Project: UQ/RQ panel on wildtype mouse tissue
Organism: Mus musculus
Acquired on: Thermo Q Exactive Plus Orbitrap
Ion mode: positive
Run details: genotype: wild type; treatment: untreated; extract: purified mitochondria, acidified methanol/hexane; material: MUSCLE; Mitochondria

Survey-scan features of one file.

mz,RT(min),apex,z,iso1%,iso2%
941.714,4.31,1.5e4,-,-,-
850.672,4.31,1.5e4,-,-,-
853.126,4.31,1.4e4,-,-,-
939.188,4.31,1.3e4,-,-,-
694.599,4.32,4.1e4,-,-,-
753.499,4.32,3.8e4,1,69,-
617.463,4.32,3.7e4,-,-,-
869.701,4.32,3.7e4,1,58,-
746.571,4.32,3.7e4,-,-,-
770.618,4.32,2.7e4,-,-,-
914.708,4.32,1.8e4,-,-,-
981.714,4.32,1.5e4,-,-,-
663.991,4.32,1.2e4,-,-,-
659.521,4.33,4.2e4,-,-,-
704.521,4.33,3.9e4,-,-,-
622.427,4.33,3.8e4,-,-,-
639.454,4.33,3.6e4,-,-,-
785.591,4.33,3.1e4,-,-,-
908.697,4.33,3.0e4,-,-,-
786.614,4.33,2.9e4,-,-,-
613.506,4.33,2.8e4,-,-,-
846.630,4.33,2.6e4,-,-,-
847.626,4.33,2.6e4,-,-,-
669.410,4.33,2.5e4,-,-,-
775.577,4.33,2.4e4,-,-,-
886.698,4.33,2.3e4,-,-,-
902.677,4.33,2.3e4,-,-,-
639.565,4.33,1.9e4,-,-,-
943.721,4.33,1.8e4,-,-,-
917.697,4.33,1.7e4,-,-,-
722.035,4.33,1.6e4,-,-,-
944.702,4.33,1.5e4,-,-,-
954.710,4.33,1.5e4,-,-,-
618.488,4.34,3.8e4,-,-,-
650.555,4.34,3.7e4,-,-,-
728.578,4.34,3.5e4,-,-,-
611.348,4.34,3.0e4,1,36,-
610.525,4.34,2.8e4,-,-,-
800.630,4.34,2.8e4,-,-,-
918.684,4.34,1.8e4,-,-,-
